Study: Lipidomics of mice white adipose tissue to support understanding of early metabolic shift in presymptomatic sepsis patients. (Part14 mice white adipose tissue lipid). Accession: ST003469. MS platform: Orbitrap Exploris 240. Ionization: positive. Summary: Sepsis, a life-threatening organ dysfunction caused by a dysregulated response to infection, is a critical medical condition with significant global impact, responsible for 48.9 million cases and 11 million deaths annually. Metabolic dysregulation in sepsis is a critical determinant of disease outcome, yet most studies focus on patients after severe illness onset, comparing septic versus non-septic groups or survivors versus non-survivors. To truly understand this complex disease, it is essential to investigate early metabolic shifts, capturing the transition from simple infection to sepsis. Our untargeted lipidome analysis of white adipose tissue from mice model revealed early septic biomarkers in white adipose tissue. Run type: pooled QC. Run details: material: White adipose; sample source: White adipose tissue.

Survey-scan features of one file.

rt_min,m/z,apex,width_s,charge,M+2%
3.47,580.105,1.5e6,4,-,-
3.47,581.106,9.5e5,4,1,-
3.47,655.193,9.5e5,3,-,-
3.47,203.086,9.1e5,5,-,-
3.47,507.065,6.6e5,3,-,-
3.48,651.102,7.5e6,4,1,47
3.48,672.218,6.9e6,5,1,43
3.48,640.231,2.4e6,4,1,29
3.48,579.105,2.4e6,5,-,-
3.48,697.098,1.0e6,7,1,34
3.48,644.189,8.4e5,4,-,-
3.48,900.799,6.5e5,5,1,-
3.49,686.234,3.3e6,5,1,57
3.49,562.387,6.9e5,5,-,-
3.50,688.162,3.0e6,5,1,36
3.50,674.287,8.6e5,5,-,-
3.51,671.135,1.9e6,4,1,47
3.51,207.174,9.0e5,4,-,-
3.51,512.467,6.9e5,4,-,-
3.53,716.194,1.4e6,3,1,-
3.53,653.126,1.4e6,4,1,52
3.53,806.243,1.2e6,3,1,57
3.53,582.170,7.2e5,4,1,28
3.54,746.203,2.6e6,3,1,49
3.54,718.171,2.2e6,3,-,-
3.54,732.186,1.2e6,3,1,53
3.54,695.096,1.2e6,3,1,-
3.54,720.170,1.1e6,3,1,-
3.54,834.274,8.5e5,8,-,-
3.55,379.321,9.0e5,3,-,-
3.55,614.177,6.1e5,3,-,-
3.56,896.219,1.3e6,4,1,68
3.56,211.206,6.8e5,5,-,-
3.57,546.407,1.8e6,4,1,-
3.57,473.318,1.4e6,3,1,-
3.57,840.157,1.3e6,4,1,74
3.57,584.451,6.8e5,3,-,-
3.58,225.061,1.1e6,4,-,-
3.58,489.055,8.0e5,5,-,-
3.58,383.138,7.2e5,3,-,-
3.58,720.874,6.9e5,5,-,-
3.59,503.107,8.0e6,4,1,24
3.59,297.082,7.6e6,5,-,-
3.59,281.052,5.4e6,5,1,11
3.59,559.074,5.3e6,4,1,48
3.59,300.061,4.2e6,4,-,-
3.59,225.043,3.5e6,4,-,-
3.59,631.195,3.3e6,12,1,17
3.59,301.058,3.0e6,5,1,-
3.59,539.091,2.1e6,4,1,-
3.59,203.086,1.9e6,4,-,-
3.59,368.425,1.9e6,4,1,-
3.59,564.160,1.8e6,4,1,-
3.59,298.082,1.8e6,5,-,-
3.59,539.102,1.7e6,3,-,-
3.59,543.101,1.5e6,4,1,35
3.59,224.063,1.5e6,4,-,-
3.59,227.022,1.2e6,4,-,-
3.59,248.059,1.1e6,3,-,-
3.59,658.227,9.6e5,9,-,-
3.59,341.109,8.2e5,3,-,-
3.59,283.030,7.6e5,4,-,-
3.59,400.987,7.1e5,3,-,-
3.59,227.452,6.2e5,5,-,-
3.60,552.160,1.9e6,4,1,-
3.60,838.178,1.7e6,5,1,-
3.60,505.086,1.3e6,9,-,-
3.60,803.142,1.1e6,5,1,92
3.60,522.078,1.0e6,3,-,-
3.60,595.158,9.7e5,5,1,-
3.60,786.507,7.9e5,6,-,-
3.60,506.087,7.8e5,7,-,-
3.61,688.198,2.0e6,3,1,53
3.61,449.399,7.3e5,3,-,-
3.61,908.293,6.4e5,5,-,-
3.61,909.296,6.4e5,5,-,-
3.62,852.230,1.9e6,3,1,68
3.62,489.392,8.4e5,4,-,-
3.63,723.588,6.5e6,4,1,10
3.63,362.298,3.3e6,4,2,-
3.63,499.107,1.3e6,4,1,-
3.63,483.134,7.2e5,4,1,-
3.66,688.162,5.3e6,5,1,44
3.66,716.193,7.5e5,5,-,-
3.67,598.111,6.6e5,5,1,-
3.68,312.326,9.9e5,4,1,-
3.68,614.179,8.5e5,5,-,-
3.68,562.402,7.4e5,3,1,-
3.69,745.154,1.2e6,5,-,-
3.69,484.436,9.7e5,4,1,-
3.70,459.302,7.3e6,3,1,-
3.70,476.329,6.5e6,3,-,-
3.70,504.360,4.3e6,3,1,-
3.70,762.180,3.9e6,5,1,59
3.70,518.376,2.3e6,3,-,-
3.70,746.154,9.8e5,4,-,-
3.70,747.152,7.5e5,4,-,-
3.70,582.208,7.3e5,3,-,-
3.70,818.242,6.6e5,4,-,-
3.73,761.275,5.9e6,9,-,-
